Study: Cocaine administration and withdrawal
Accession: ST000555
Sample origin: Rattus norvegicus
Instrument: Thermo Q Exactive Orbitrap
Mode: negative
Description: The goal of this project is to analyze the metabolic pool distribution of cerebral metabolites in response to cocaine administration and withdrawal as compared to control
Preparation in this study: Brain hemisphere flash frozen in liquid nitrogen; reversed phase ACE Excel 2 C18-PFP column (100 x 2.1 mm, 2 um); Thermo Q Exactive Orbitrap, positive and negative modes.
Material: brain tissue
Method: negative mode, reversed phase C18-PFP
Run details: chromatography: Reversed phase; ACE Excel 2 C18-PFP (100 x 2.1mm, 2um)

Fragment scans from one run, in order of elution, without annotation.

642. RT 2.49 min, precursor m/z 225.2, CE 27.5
83.0 100
207.0 60
143.1 31
192.0 28
209.1 22
81.0 15
125.0 11
208.3 5
181.1 4
84.0 4
193.1 3
180.1 3
210.1 2
178.1 2
144.0 1
217.3 1
195.1 1
211.5 1

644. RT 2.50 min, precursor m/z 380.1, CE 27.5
363.0 100
364.1 6

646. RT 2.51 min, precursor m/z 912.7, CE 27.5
801.7 100
802.5 13
792.7 12
793.7 2
894.2 1
903.0 1
866.8 1
869.5 1

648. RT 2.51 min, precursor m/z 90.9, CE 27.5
91.0 100
71.0 7
59.0 5
89.0 3

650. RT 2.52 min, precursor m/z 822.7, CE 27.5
791.6 100
804.6 84
813.6 50
800.8 32
792.5 16
782.7 14
805.5 13
795.6 12
798.7 5
426.4 5
446.3 4
801.6 4
692.6 3
773.8 3
769.8 3
807.7 3
783.6 3
796.6 2
814.6 2
799.9 2
544.3 2
779.5 2
806.3 2
756.9 1
701.2 1
789.2 1
764.8 1
778.3 1
447.3 1
748.9 1
589.8 1

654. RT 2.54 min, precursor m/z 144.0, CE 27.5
143.9 100
125.1 1
99.1 1

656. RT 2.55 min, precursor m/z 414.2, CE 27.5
397.2 100
341.1 55
353.1 36
396.3 36
370.0 30
190.0 18
355.1 17
398.3 17
251.1 14
342.2 8
354.2 6
294.2 6
371.1 5
369.3 4
338.1 4
395.1 4
334.3 4
323.0 4
293.1 3
311.2 3
206.0 3
378.3 3
223.1 3
191.2 2
192.1 2
205.0 2
148.1 2
316.9 2
275.0 2
309.4 2
335.2 2
231.1 1
325.1 1
379.2 1
252.1 1
399.1 1

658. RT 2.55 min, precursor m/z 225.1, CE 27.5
83.0 100
207.0 60
209.1 29
143.1 21
81.0 15
192.0 13
125.1 12
208.1 5
210.0 3
181.1 3
182.1 2
84.0 2
126.0 2
143.9 2
180.0 2
193.1 2
81.9 1
225.3 1
203.9 1

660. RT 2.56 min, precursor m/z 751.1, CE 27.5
733.0 100
742.1 92
504.1 75
720.5 40
719.8 29
733.9 25
729.0 23
505.4 22
727.1 21
706.4 15
407.2 13
735.9 11
707.4 11
377.3 11
595.7 9
474.2 8
729.9 8
728.3 7
711.0 7
715.0 5
692.0 5
604.1 5
408.2 4
604.8 4
556.4 3
475.3 3
664.0 3
486.3 3
506.3 3
743.4 3
734.9 3
660.5 2
378.3 2
724.8 2
689.4 2
688.6 2

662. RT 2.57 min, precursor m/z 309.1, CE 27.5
265.0 100
266.1 2

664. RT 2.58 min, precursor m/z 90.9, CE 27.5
90.9 100
70.9 6
58.9 5
88.9 4

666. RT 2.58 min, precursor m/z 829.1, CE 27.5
414.1 100
353.2 8
397.1 6
341.2 2
812.0 2
810.9 1
293.4 1
396.1 1
412.9 1

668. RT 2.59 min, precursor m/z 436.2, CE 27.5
419.1 100
420.2 27
341.1 8
377.1 6
360.0 5
363.3 3
378.1 2
342.2 2
313.1 2
285.1 2
282.1 2
361.0 1
245.2 1
315.2 1
376.4 1
401.0 1
357.1 1
427.7 1
345.1 1

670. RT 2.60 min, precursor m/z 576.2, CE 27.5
559.1 100
414.2 20
517.1 17
558.3 8
500.2 7
557.1 5
560.1 5
397.1 4
486.1 3
338.0 3
355.2 3
456.0 2
353.2 2
354.1 2
396.3 2
503.1 1
477.3 1

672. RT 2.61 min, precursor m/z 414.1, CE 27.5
397.1 100
341.1 50
353.1 32
396.3 22
190.0 16
355.2 4
294.1 4
334.1 4
293.1 3
192.1 2
323.2 2
398.1 2
378.2 2
370.2 2
379.2 2
311.0 2
275.1 2
205.2 2
338.0 2
335.2 1
354.1 1
148.1 1
342.2 1
223.0 1
191.2 1

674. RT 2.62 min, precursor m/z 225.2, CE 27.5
83.0 100
207.1 60
143.1 22
81.0 16
209.1 11
125.0 10
192.1 7
208.3 6
84.1 5
182.2 4
144.1 3
181.5 3
210.2 2
225.2 1
126.2 1
205.9 1
163.9 1

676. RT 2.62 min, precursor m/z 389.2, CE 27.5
307.1 100
263.1 36
289.1 15
308.2 15
248.1 7
245.1 7
309.1 5
264.2 5
194.9 4
292.1 3
230.2 3
233.2 3
231.2 3
374.0 2
290.2 2
274.1 2
277.2 2
249.1 1
275.2 1
246.1 1

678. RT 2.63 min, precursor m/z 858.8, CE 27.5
827.2 100
849.1 79
840.2 71
828.0 23
841.1 23
836.7 21
748.6 14
836.0 13
747.8 10
757.1 9
828.7 8
818.1 6
517.3 5
426.4 4
726.2 4
819.0 4
850.1 4
830.9 3
805.3 3
814.3 3
842.0 3
837.4 3
739.5 3
843.3 2
692.7 2
615.5 2
813.0 2
834.1 2
834.9 2
749.6 2
792.8 2
831.9 2
796.1 1
815.2 1
798.6 1
735.9 1

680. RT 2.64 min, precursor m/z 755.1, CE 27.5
733.0 100
740.1 26
733.8 17
711.1 16
718.2 13
724.1 6
712.0 4
741.0 3
696.2 3
702.2 2
719.0 2
682.1 1
725.0 1
697.1 1

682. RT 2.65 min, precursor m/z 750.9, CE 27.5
733.1 100
504.2 67
720.1 55
741.7 55
737.4 27
728.8 24
742.5 23
505.3 21
726.8 16
734.0 14
711.1 12
407.2 12
474.2 12
736.0 11
377.3 10
727.7 8
707.3 8
720.7 7
729.6 7
731.1 6
697.8 6
732.2 6
489.3 5
485.6 5
411.2 5
716.7 4
735.0 4
335.3 4
475.3 3
579.2 3
667.4 3
721.4 3
408.2 3
717.6 3
719.2 3
688.5 3

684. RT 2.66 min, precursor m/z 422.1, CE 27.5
405.0 100
378.1 29
334.1 8
406.0 5
377.5 2
379.1 2

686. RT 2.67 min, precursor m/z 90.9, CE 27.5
91.0 100
59.0 7
70.9 5
89.0 4

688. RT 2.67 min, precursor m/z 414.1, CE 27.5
355.1 100
397.1 71
338.1 35
341.1 33
396.3 23
353.1 20
190.1 12
398.2 6
356.2 4
282.1 4
334.2 4
337.1 3
370.3 3
378.5 3
342.2 3
379.3 2
294.1 2
352.0 2
395.3 2
311.1 2
369.2 2
323.3 2
293.0 2
206.0 2
148.0 2
191.8 1
205.0 1
275.1 1
339.2 1

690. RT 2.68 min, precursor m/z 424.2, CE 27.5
407.1 100
406.1 32
379.1 12
408.1 5
380.2 3
335.2 1
405.0 1
263.1 1

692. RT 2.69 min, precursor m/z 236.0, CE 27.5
88.0 100
147.0 75
164.1 38
192.0 27
220.1 12
193.2 7
147.9 7
218.1 6
174.1 5
165.0 4
217.1 4
191.0 4
175.0 3
218.8 3
103.0 2
178.1 2
89.1 1
208.9 1
143.1 1
221.1 1
111.0 1

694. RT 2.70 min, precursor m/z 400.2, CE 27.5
383.1 100
192.1 43
207.0 21
382.1 13
190.0 13
356.2 2
384.1 2
355.3 1

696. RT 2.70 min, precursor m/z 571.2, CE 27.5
481.3 100
451.3 81
409.2 50
553.2 20
511.3 17
482.3 14
452.2 12
523.0 7
558.5 6
410.3 5
493.2 5
561.9 4
554.3 4
535.4 3
552.2 2
512.4 2
526.1 2
549.4 2
527.4 2
492.3 2
460.1 1
561.2 1
494.4 1
464.3 1
422.3 1
538.5 1
448.2 1
463.3 1
336.1 1
547.6 1
355.4 1
508.8 1
541.3 1

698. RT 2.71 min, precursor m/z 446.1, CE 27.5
366.2 100
364.1 16
367.2 15
334.2 7
429.2 2
335.3 1

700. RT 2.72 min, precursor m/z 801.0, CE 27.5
400.1 100
383.1 12

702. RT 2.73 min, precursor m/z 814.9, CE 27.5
414.1 100
400.2 93
338.1 31
383.1 15
355.1 14
294.1 6
282.3 3
731.9 1
702.4 1
797.3 1
793.2 1
